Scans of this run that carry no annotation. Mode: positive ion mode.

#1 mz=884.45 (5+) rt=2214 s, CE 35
strong (>30%): 633.1649 1052.2679 1996.4646
medium (5-30%): 774.6266 1914.3113 1944.2000 1949.0311 1963.1316 1985.9178 1994.0110 1997.4231
weak (<5%): 634.1697 810.9863 816.9019 817.5643 944.2241 957.5421 1045.9507 1089.3568 1153.6318 1264.6146 1266.0123 1323.3795 1949.8757 1953.2245 1971.0995 1975.2706 1999.4817

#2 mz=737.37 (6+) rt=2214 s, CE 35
strong (>30%): 516.9140 718.8035 774.6623 934.2767 957.9568 1998.7142 1999.5182
medium (5-30%): 633.1048 690.6176 700.8703 714.1180 718.1400 721.3770 775.6168 817.7354 846.1581 874.4174 882.9489 928.1558 952.0230 1073.8124 1841.6959 1877.2885 1930.6652 1933.3630 1975.3646 1981.9495 1993.4655

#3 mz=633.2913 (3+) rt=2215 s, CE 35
strong (>30%): 735.0480 791.6230 827.1232
medium (5-30%): 246.0365 550.3188 598.4775 605.2227 607.0870 621.8128 677.9183 678.5502 686.3587 783.0584 818.5769 897.8215 1887.9529
weak (<5%): 317.1535 430.1008 541.5349 544.2425 589.8583 616.4702 669.5529 726.5215 735.7424 783.7110 799.3739 1899.3729

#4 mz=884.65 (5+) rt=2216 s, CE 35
strong (>30%): 633.1136 1052.1150 1052.9517 1961.2155 1964.7201 1982.8635
medium (5-30%): 623.8989 634.1501 774.4573 810.2740 811.2029 817.3951 864.6041 944.2967 1001.6094 1046.2271 1073.3988 1153.5771 1154.6714 1264.7404 1265.8683 1324.0961 1892.0632 1968.6198 1979.2628 1996.9381 1998.3108 1999.9596

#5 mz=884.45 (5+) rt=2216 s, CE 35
strong (>30%): 633.1165 1052.1460 1052.7465 1901.5824 1940.1711 1964.2566
medium (5-30%): 774.4339 775.0667 817.2133 944.2178 951.9556 1001.4149 1074.0432 1153.5856 1858.1017 1931.9291 1950.9999 1957.9550 1961.1310 1963.1879 1967.4709 1983.1449 1985.8254 1991.5668 1992.6139 1996.6472 1998.0658 1999.9310

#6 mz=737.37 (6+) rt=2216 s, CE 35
strong (>30%): 516.8217 718.7829 774.7172 934.0352 957.9153 1905.5133 1926.9338 1931.8635 1944.4513 1955.3625 1978.7864
medium (5-30%): 517.6843 633.2194 690.6272 700.8541 775.5455 874.1649 882.9163 951.7672 952.4722 1654.7946 1909.9003 1917.8483 1962.2869 1973.6844 1983.0402 1985.2509 1988.0667

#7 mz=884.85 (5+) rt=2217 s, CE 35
strong (>30%): 633.1446 1052.4409
medium (5-30%): 634.1406 774.7351 811.3666 817.4100 944.3606 1001.0681 1002.1263 1053.5166 1074.1787 1153.6993 1154.7217 1264.6725 1265.8234 1323.5905 1897.6034 1963.5543 1979.7472 1991.1908 1992.7001
weak (<5%): 775.7581 860.3324 957.9536 979.3661 1029.7568 1073.4930 1964.8175

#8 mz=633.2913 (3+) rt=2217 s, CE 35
strong (>30%): 686.3106 791.7023 827.1668
medium (5-30%): 245.9791 317.1404 592.8272 598.2213 600.1230 606.9097 607.5583 622.0565 678.1574 687.3307 734.9567 735.6277 783.4230 799.7239 818.6213 897.5037
weak (<5%): 430.2074 550.4549 589.7623 598.8757 604.9344 616.5612 726.5002 884.6978 1854.7240

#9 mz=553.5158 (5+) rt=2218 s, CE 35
strong (>30%): 583.1185 650.7176 1882.6674 1965.1337
medium (5-30%): 520.6285 526.6273 611.6053 620.8088 646.2836 658.7515 739.8775 1880.0203 1884.7648 1926.9069 1958.0715 1963.5631 1970.8807 1977.9288 1990.5140 1992.4587 1997.0914 1998.0765
weak (<5%): 322.2766 435.4308 614.7278 642.2520 1946.6282 1991.3049

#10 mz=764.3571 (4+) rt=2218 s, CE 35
strong (>30%): 735.8786 740.3488
medium (5-30%): 727.8536 731.5737 736.5109 893.5341 899.2465 931.7441 932.4311 943.9008 976.5123 1887.4045 1900.8656 1917.1278 1920.1555 1952.7101 1959.5217 1966.0188 1969.3914 1981.7825 1999.5536
weak (<5%): 728.8195 855.9993 900.0041 906.3091 926.2033 970.3548 1915.6726

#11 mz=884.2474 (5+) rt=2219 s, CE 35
strong (>30%): 633.1703 1052.3962 1922.3201 1963.7556 1993.1969 1997.6229
medium (5-30%): 634.0215 774.5756 817.2631 817.9106 837.9800 944.1398 944.9043 1001.3342 1153.5464 1154.6006 1323.6179 1804.7273 1920.4825 1927.7164 1941.7341 1943.8660 1948.6315 1949.4452 1958.6296 1966.9127 1988.8541 1994.9202

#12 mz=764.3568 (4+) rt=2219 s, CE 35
strong (>30%): 735.9205 740.3918
medium (5-30%): 731.6434 736.6926 899.0694 899.8991 916.3694 931.6962 932.4326 944.0347 976.6639 1899.7717 1950.2389 1977.7561 1979.3768 1987.6615 1996.8217
weak (<5%): 551.5174 727.8925 864.5458 920.2696 922.9771 926.0803 926.7752 993.7610 1714.3336 1911.6228 1923.0607

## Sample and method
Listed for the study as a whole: food metagenome, blank sample
MS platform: LTQ-FT (Thermo Fisher Scientific)
Sample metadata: food: Liquid milk; organism: food metagenome
Project: Untargeted metabolome analysis of foods using LC-MS (1)
